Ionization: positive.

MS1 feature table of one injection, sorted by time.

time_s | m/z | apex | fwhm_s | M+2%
937 | 508.277 | 2.6e1 | 3 | -
937 | 486.498 | 2.4e1 | 11 | -
937 | 485.482 | 1.8e1 | 4 | -
937 | 302.900 | 1.5e1 | 3 | -
937 | 341.259 | 1.3e1 | 4 | -
937 | 339.348 | 6.4e1 | 3 | -
937 | 565.552 | 6.3e1 | 3 | -
937 | 549.520 | 5.5e1 | 11 | -
937 | 664.659 | 5.4e1 | 4 | -
937 | 572.515 | 5.1e1 | 10 | -
937 | 525.516 | 4.5e1 | 10 | -
937 | 637.650 | 3.6e1 | 7 | -
937 | 587.535 | 3.0e1 | 6 | -
937 | 744.732 | 1.5e1 | 7 | -
938 | 575.539 | 4.6e1 | 7 | -
938 | 521.486 | 3.1e1 | 11 | -
938 | 383.286 | 2.7e1 | 5 | -
938 | 719.741 | 1.6e1 | 3 | -
938 | 532.490 | 4.5e1 | 6 | -
938 | 558.508 | 4.1e1 | 5 | -
938 | 511.507 | 4.0e1 | 11 | -
938 | 523.513 | 3.6e1 | 4 | -
938 | 513.526 | 2.8e1 | 7 | -
938 | 717.705 | 1.5e1 | 3 | -
939 | 546.497 | 5.8e1 | 12 | -
939 | 670.626 | 4.1e1 | 7 | -
939 | 686.648 | 3.3e1 | 8 | -
939 | 573.513 | 3.0e1 | 5 | -
939 | 183.964 | 1.6e1 | 7 | -
939 | 660.642 | 5.6e1 | 13 | -
939 | 635.624 | 4.7e1 | 3 | -
939 | 692.694 | 4.2e1 | 6 | -
939 | 642.596 | 3.9e1 | 8 | -
939 | 702.688 | 3.0e1 | 3 | -
939 | 103.956 | 2.3e1 | 9 | -
939 | 701.668 | 1.7e1 | 5 | -
939 | 102.089 | 1.4e1 | 9 | -
939 | 101.965 | 1.2e1 | 10 | -
940 | 182.964 | 6.9e1 | 18 | -
940 | 553.549 | 6.9e1 | 7 | -
940 | 577.546 | 6.2e1 | 18 | -
940 | 652.678 | 5.1e1 | 3 | -
940 | 637.637 | 4.7e1 | 8 | -
940 | 597.606 | 3.6e1 | 3 | -
940 | 528.547 | 3.1e1 | 10 | -
940 | 687.667 | 2.2e1 | 5 | -
940 | 224.986 | 1.2e1 | 4 | -
940 | 662.649 | 5.6e1 | 7 | -
940 | 480.454 | 4.2e1 | 9 | -
940 | 684.639 | 3.3e1 | 7 | -
940 | 443.324 | 1.7e1 | 4 | -
941 | 520.489 | 6.2e1 | 8 | -
941 | 223.987 | 5.7e1 | 15 | -
941 | 628.568 | 4.9e1 | 7 | -
941 | 555.561 | 4.8e1 | 7 | -
941 | 649.648 | 4.2e1 | 10 | -
941 | 603.568 | 4.1e1 | 15 | -
941 | 528.536 | 3.3e1 | 3 | -
941 | 422.309 | 3.2e1 | 2 | -
941 | 629.583 | 2.8e1 | 10 | -
941 | 158.968 | 2.6e1 | 5 | -
941 | 715.670 | 1.9e1 | 4 | -
941 | 105.957 | 1.8e1 | 5 | -
941 | 430.429 | 1.3e1 | 4 | -
941 | 565.543 | 6.4e1 | 3 | -
941 | 575.532 | 5.3e1 | 18 | -
941 | 678.692 | 5.1e1 | 5 | -
941 | 742.699 | 1.6e1 | 5 | -
942 | 676.662 | 5.5e1 | 7 | -
942 | 652.664 | 5.5e1 | 5 | -
942 | 690.690 | 4.4e1 | 5 | -
942 | 226.954 | 4.3e1 | 9 | -
942 | 668.618 | 3.0e1 | 6 | -
942 | 530.469 | 2.7e1 | 9 | -
942 | 466.435 | 2.6e1 | 8 | -
942 | 507.467 | 2.5e1 | 4 | -
942 | 716.695 | 2.4e1 | 6 | -
942 | 624.630 | 7.0e1 | 6 | -
942 | 600.555 | 5.2e1 | 11 | -
942 | 609.610 | 4.7e1 | 10 | -
942 | 529.249 | 3.4e1 | 4 | -
943 | 579.559 | 6.7e1 | 4 | -
943 | 553.556 | 5.2e1 | 3 | -
943 | 672.642 | 5.0e1 | 3 | -
943 | 583.595 | 4.3e1 | 13 | -
943 | 651.664 | 3.7e1 | 6 | -
943 | 243.887 | 3.5e1 | 9 | -
943 | 508.269 | 2.8e1 | 5 | -
943 | 504.451 | 2.7e1 | 7 | -
943 | 452.430 | 1.2e1 | 3 | -
943 | 551.531 | 6.5e1 | 8 | -
943 | 658.624 | 5.7e1 | 3 | -
943 | 676.669 | 5.6e1 | 8 | -
943 | 603.561 | 3.8e1 | 5 | -
943 | 647.634 | 3.7e1 | 5 | -
943 | 702.694 | 3.0e1 | 4 | -
943 | 527.229 | 2.0e1 | 4 | -
943 | 136.020 | 1.5e1 | 3 | -
943 | 707.739 | 1.4e1 | 5 | -
944 | 638.641 | 6.8e1 | 14 | -
944 | 621.615 | 6.0e1 | 8 | -
944 | 595.600 | 5.3e1 | 22 | -
944 | 532.485 | 5.0e1 | 12 | -
944 | 642.581 | 4.6e1 | 4 | -
944 | 694.703 | 2.9e1 | 2 | -
944 | 717.698 | 1.9e1 | 5 | -
944 | 655.600 | 1.6e1 | 8 | -
944 | 644.606 | 5.5e1 | 17 | -
944 | 635.619 | 5.5e1 | 3 | -
944 | 492.454 | 3.8e1 | 7 | -
944 | 717.684 | 1.7e1 | 5 | -
944 | 517.439 | 1.5e1 | 4 | -
945 | 482.467 | 5.0e1 | 8 | -
945 | 561.515 | 4.3e1 | 9 | -
945 | 597.620 | 3.4e1 | 3 | -
945 | 726.677 | 2.1e1 | 4 | -
945 | 697.636 | 1.4e1 | 4 | -
945 | 498.501 | 5.8e1 | 8 | -
945 | 600.544 | 5.6e1 | 11 | -
945 | 549.521 | 5.4e1 | 4 | -
945 | 615.559 | 2.9e1 | 5 | -
945 | 547.501 | 2.7e1 | 8 | -
945 | 612.645 | 2.3e1 | 3 | -
945 | 506.229 | 1.2e1 | 3 | -
946 | 605.588 | 5.3e1 | 4 | -
946 | 511.498 | 3.7e1 | 4 | -
946 | 573.393 | 2.1e1 | 7 | -
946 | 567.563 | 7.0e1 | 7 | -
946 | 607.593 | 5.9e1 | 8 | -
946 | 644.612 | 5.4e1 | 4 | -
946 | 631.594 | 4.5e1 | 20 | -
946 | 485.347 | 3.7e1 | 4 | -
946 | 643.596 | 3.7e1 | 8 | -
946 | 651.648 | 3.6e1 | 13 | -
946 | 558.500 | 3.5e1 | 4 | -
946 | 313.259 | 3.3e1 | 4 | -
946 | 497.485 | 2.9e1 | 7 | -
946 | 530.461 | 2.6e1 | 5 | -
947 | 650.656 | 7.2e1 | 12 | -
947 | 539.530 | 7.0e1 | 11 | -
947 | 678.681 | 4.7e1 | 7 | -
947 | 141.958 | 3.7e1 | 7 | -
947 | 508.278 | 2.2e1 | 7 | -
947 | 494.471 | 5.2e1 | 8 | -
947 | 570.588 | 4.5e1 | 9 | -
947 | 544.487 | 3.7e1 | 15 | -
947 | 684.647 | 3.2e1 | 10 | -
947 | 702.695 | 3.1e1 | 4 | -
947 | 657.617 | 2.0e1 | 6 | -
948 | 141.986 | 4.7e1 | 9 | -
948 | 506.469 | 4.7e1 | 26 | -
948 | 542.565 | 3.7e1 | 6 | -
948 | 518.462 | 3.5e1 | 6 | -
948 | 625.643 | 3.4e1 | 4 | -
948 | 514.529 | 2.9e1 | 4 | -
948 | 677.680 | 2.6e1 | 3 | -
948 | 466.436 | 2.5e1 | 5 | -
948 | 698.641 | 2.2e1 | 7 | -
948 | 147.943 | 1.9e1 | 6 | -
948 | 483.456 | 1.8e1 | 4 | -
948 | 136.023 | 1.7e1 | 3 | -
948 | 593.583 | 6.8e1 | 5 | -
948 | 605.576 | 6.4e1 | 5 | -
948 | 555.564 | 4.4e1 | 3 | -
948 | 535.497 | 3.6e1 | 4 | -
949 | 565.550 | 6.8e1 | 11 | -
949 | 496.487 | 5.8e1 | 12 | -
949 | 537.516 | 5.3e1 | 5 | -
949 | 690.678 | 5.3e1 | 10 | -
949 | 484.480 | 4.1e1 | 17 | -
949 | 456.449 | 1.9e1 | 6 | -
949 | 457.328 | 1.5e1 | 6 | -
949 | 170.095 | 1.2e1 | 5 | -
949 | 644.605 | 6.1e1 | 3 | -
949 | 635.625 | 5.0e1 | 4 | -
949 | 523.501 | 4.5e1 | 12 | -
949 | 679.689 | 2.5e1 | 8 | -
949 | 101.009 | 1.9e1 | 8 | -
950 | 593.578 | 6.6e1 | 11 | -
950 | 628.575 | 6.4e1 | 4 | -
950 | 617.582 | 4.7e1 | 20 | -
950 | 572.517 | 4.7e1 | 28 | -
950 | 663.658 | 3.9e1 | 6 | -
950 | 142.990 | 3.3e1 | 14 | -
950 | 573.511 | 3.1e1 | 5 | -
950 | 529.369 | 2.8e1 | 3 | -
950 | 495.484 | 2.0e1 | 3 | -
950 | 487.343 | 2.0e1 | 4 | -
950 | 138.978 | 1.8e1 | 6 | -
950 | 672.632 | 4.1e1 | 4 | -
950 | 468.454 | 3.3e1 | 5 | -
950 | 103.956 | 3.1e1 | 8 | -
950 | 529.242 | 2.7e1 | 5 | -
950 | 584.499 | 2.6e1 | 9 | -
950 | 545.477 | 2.1e1 | 6 | -
950 | 129.988 | 1.4e1 | 5 | -
951 | 581.578 | 6.9e1 | 12 | -
951 | 614.558 | 6.1e1 | 8 | -
951 | 676.659 | 5.9e1 | 5 | -
951 | 586.531 | 5.8e1 | 10 | -
951 | 512.520 | 5.7e1 | 4 | -
951 | 658.629 | 4.9e1 | 7 | -
951 | 549.509 | 4.2e1 | 5 | -
951 | 146.981 | 4.0e1 | 20 | -
951 | 505.257 | 3.8e1 | 6 | -
951 | 559.496 | 3.3e1 | 6 | -
951 | 694.695 | 3.2e1 | 4 | -
951 | 691.677 | 2.7e1 | 4 | -
951 | 598.624 | 2.6e1 | 4 | -
951 | 668.613 | 2.4e1 | 4 | -
951 | 485.468 | 1.7e1 | 4 | -
951 | 482.468 | 5.7e1 | 4 | -
951 | 598.538 | 3.7e1 | 4 | -
951 | 504.460 | 3.2e1 | 9 | -
951 | 673.638 | 3.0e1 | 9 | -
951 | 243.882 | 2.9e1 | 7 | -
951 | 519.468 | 2.7e1 | 5 | -
951 | 521.494 | 2.6e1 | 3 | -
951 | 265.963 | 1.9e1 | 10 | -
951 | 493.458 | 1.7e1 | 4 | -
951 | 709.699 | 1.4e1 | 4 | -
952 | 518.469 | 4.0e1 | 11 | -
952 | 145.956 | 3.9e1 | 7 | -
952 | 665.679 | 3.0e1 | 6 | -
952 | 728.705 | 2.4e1 | 7 | -
952 | 551.527 | 5.7e1 | 5 | -
952 | 441.317 | 4.3e1 | 3 | -
952 | 147.929 | 1.4e1 | 5 | -
953 | 140.995 | 6.2e1 | 7 | -
953 | 555.562 | 4.5e1 | 2 | -
953 | 740.710 | 1.6e1 | 3 | -
953 | 638.647 | 7.1e1 | 8 | -
953 | 652.665 | 6.0e1 | 12 | -
953 | 541.550 | 4.6e1 | 10 | -
953 | 158.962 | 3.1e1 | 3 | -
953 | 720.728 | 2.7e1 | 5 | -
953 | 458.468 | 2.2e1 | 3 | -
953 | 483.474 | 1.6e1 | 5 | -
954 | 674.651 | 6.3e1 | 5 | -
954 | 567.559 | 5.8e1 | 4 | -
954 | 605.588 | 5.9e1 | 5 | -
954 | 658.617 | 5.9e1 | 5 | -
954 | 692.697 | 5.1e1 | 12 | -
954 | 507.267 | 5.1e1 | 11 | -
954 | 584.509 | 2.8e1 | 5 | -
954 | 513.512 | 2.3e1 | 5 | -
954 | 500.518 | 2.2e1 | 3 | -
954 | 695.739 | 1.8e1 | 5 | -
955 | 621.608 | 6.0e1 | 16 | -
955 | 614.565 | 5.5e1 | 4 | -
955 | 661.644 | 4.7e1 | 20 | -
955 | 186.981 | 4.4e1 | 8 | -
955 | 561.514 | 4.1e1 | 8 | -
955 | 103.959 | 2.3e1 | 3 | -
955 | 101.505 | 2.0e1 | 8 | -
955 | 683.639 | 2.0e1 | 3 | -
955 | 454.435 | 1.6e1 | 5 | -
955 | 249.917 | 1.3e1 | 4 | -
955 | 633.601 | 5.0e1 | 5 | -
955 | 535.503 | 4.4e1 | 8 | -
955 | 612.630 | 3.9e1 | 6 | -
955 | 716.700 | 3.6e1 | 7 | -
955 | 712.667 | 2.6e1 | 6 | -
955 | 478.443 | 1.9e1 | 6 | -
955 | 671.645 | 1.9e1 | 4 | -
956 | 532.485 | 5.4e1 | 4 | -
956 | 649.650 | 4.8e1 | 4 | -
956 | 494.466 | 4.8e1 | 7 | -
956 | 659.617 | 3.4e1 | 4 | -
956 | 643.591 | 2.9e1 | 7 | -
956 | 223.990 | 2.7e1 | 8 | -
956 | 101.011 | 1.7e1 | 4 | -
956 | 505.460 | 1.2e1 | 4 | -
956 | 595.597 | 6.6e1 | 15 | -
956 | 498.498 | 5.5e1 | 7 | -
956 | 651.659 | 4.0e1 | 8 | -
956 | 601.550 | 3.0e1 | 4 | -
957 | 496.487 | 5.9e1 | 22 | -
957 | 589.557 | 5.0e1 | 3 | -
957 | 558.498 | 4.6e1 | 11 | -
957 | 499.513 | 2.9e1 | 3 | -
957 | 217.100 | 1.3e1 | 5 | -
957 | 614.573 | 6.1e1 | 5 | -
957 | 642.589 | 5.9e1 | 8 | -
957 | 600.556 | 5.6e1 | 6 | -
957 | 537.522 | 5.1e1 | 27 | -
957 | 656.604 | 5.0e1 | 9 | -
957 | 625.640 | 3.7e1 | 11 | -
957 | 514.535 | 3.4e1 | 5 | -
957 | 509.485 | 3.1e1 | 8 | -
957 | 571.589 | 2.1e1 | 8 | -
957 | 436.372 | 2.0e1 | 7 | -
957 | 442.321 | 1.8e1 | 4 | -
957 | 138.974 | 1.6e1 | 5 | -
958 | 662.664 | 6.8e1 | 4 | -
958 | 556.576 | 4.8e1 | 5 | -
958 | 482.470 | 4.3e1 | 4 | -
958 | 629.570 | 3.3e1 | 5 | -
958 | 679.682 | 2.9e1 | 3 | -
958 | 655.608 | 2.5e1 | 4 | -
958 | 499.503 | 2.4e1 | 6 | -
958 | 147.940 | 1.7e1 | 6 | -
958 | 472.484 | 1.6e1 | 11 | -
958 | 660.645 | 7.1e1 | 24 | -
958 | 664.658 | 6.8e1 | 5 | -
958 | 546.508 | 5.8e1 | 3 | -
958 | 140.991 | 4.9e1 | 5 | -
958 | 555.558 | 4.5e1 | 6 | -
958 | 601.541 | 3.4e1 | 4 | -
958 | 478.432 | 2.4e1 | 7 | -
958 | 703.697 | 2.3e1 | 11 | -
958 | 599.520 | 2.2e1 | 5 | -
959 | 605.579 | 6.1e1 | 8 | -
959 | 520.482 | 6.0e1 | 25 | -
959 | 633.614 | 4.8e1 | 9 | -
959 | 639.642 | 4.6e1 | 6 | -
959 | 640.600 | 4.5e1 | 4 | -
959 | 615.567 | 3.5e1 | 7 | -
959 | 677.681 | 2.7e1 | 4 | -
959 | 443.336 | 2.7e1 | 9 | -
959 | 505.250 | 2.4e1 | 4 | -
959 | 115.965 | 1.9e1 | 5 | -
959 | 740.690 | 1.8e1 | 4 | -
959 | 529.251 | 1.8e1 | 5 | -
959 | 453.786 | 1.5e1 | 3 | -
959 | 339.353 | 1.4e1 | 5 | -
959 | 567.567 | 7.0e1 | 8 | -
959 | 672.637 | 6.1e1 | 12 | -
959 | 609.608 | 5.8e1 | 16 | -
959 | 430.917 | 3.1e1 | 4 | -
959 | 547.502 | 3.0e1 | 5 | -
959 | 545.476 | 2.0e1 | 3 | -
959 | 490.438 | 1.9e1 | 4 | -
960 | 686.665 | 5.1e1 | 4 | -
960 | 146.979 | 4.6e1 | 4 | -
960 | 542.559 | 4.3e1 | 9 | -
960 | 470.477 | 2.9e1 | 11 | -
960 | 101.508 | 1.5e1 | 11 | -
960 | 676.669 | 6.0e1 | 11 | -
960 | 551.536 | 5.8e1 | 6 | -
960 | 575.533 | 4.5e1 | 4 | -
960 | 645.614 | 4.3e1 | 20 | -
960 | 680.694 | 4.3e1 | 6 | -
960 | 704.700 | 4.1e1 | 4 | -
960 | 629.583 | 4.1e1 | 6 | -
960 | 649.638 | 4.0e1 | 4 | -
960 | 145.956 | 3.3e1 | 14 | -
960 | 492.453 | 3.1e1 | 12 | -
960 | 507.465 | 1.9e1 | 4 | -
960 | 566.892 | 1.6e1 | 5 | -
961 | 621.614 | 5.8e1 | 14 | -
961 | 600.544 | 5.7e1 | 7 | -
961 | 583.592 | 5.2e1 | 12 | -
961 | 586.524 | 4.3e1 | 4 | -
961 | 665.660 | 3.6e1 | 4 | -
961 | 667.685 | 3.4e1 | 7 | -
961 | 693.698 | 2.7e1 | 4 | -
961 | 586.536 | 5.2e1 | 28 | -
961 | 617.578 | 4.9e1 | 3 | -
961 | 702.681 | 4.4e1 | 16 | -
961 | 182.964 | 3.7e1 | 9 | -
961 | 407.328 | 2.3e1 | 5 | -
961 | 249.912 | 1.3e1 | 4 | -
962 | 674.652 | 6.4e1 | 13 | -
962 | 413.269 | 3.9e1 | 6 | -
962 | 186.148 | 1.8e1 | 10 | -
962 | 110.017 | 1.8e1 | 21 | -
962 | 566.880 | 1.8e1 | 4 | -
962 | 450.379 | 1.7e1 | 5 | -
962 | 567.561 | 7.2e1 | 6 | -
962 | 602.559 | 7.2e1 | 5 | -
962 | 141.977 | 5.6e1 | 5 | -
962 | 635.629 | 5.3e1 | 11 | -
962 | 563.536 | 5.2e1 | 5 | -
962 | 688.670 | 5.1e1 | 16 | -
962 | 511.506 | 3.1e1 | 6 | -
962 | 694.719 | 3.1e1 | 6 | -
962 | 559.503 | 2.8e1 | 5 | -
962 | 265.965 | 2.8e1 | 3 | -
962 | 712.661 | 2.6e1 | 6 | -
962 | 136.018 | 1.6e1 | 9 | -
962 | 185.115 | 1.3e1 | 7 | -
962 | 745.756 | 1.3e1 | 5 | -
963 | 397.291 | 4.7e1 | 5 | -
963 | 569.582 | 4.3e1 | 4 | -
963 | 532.488 | 4.2e1 | 6 | -
963 | 507.276 | 3.0e1 | 7 | -
963 | 101.010 | 1.5e1 | 4 | -
964 | 666.670 | 5.0e1 | 5 | -
964 | 670.631 | 4.4e1 | 3 | -
964 | 696.638 | 2.2e1 | 4 | -
964 | 641.578 | 1.9e1 | 7 | -
964 | 105.957 | 1.7e1 | 7 | -
964 | 456.460 | 1.5e1 | 7 | -
964 | 737.723 | 1.3e1 | 3 | -
964 | 577.550 | 6.9e1 | 21 | -
964 | 498.507 | 5.9e1 | 7 | -
964 | 589.554 | 4.2e1 | 5 | -
964 | 659.630 | 3.4e1 | 5 | -
964 | 544.485 | 3.0e1 | 3 | -
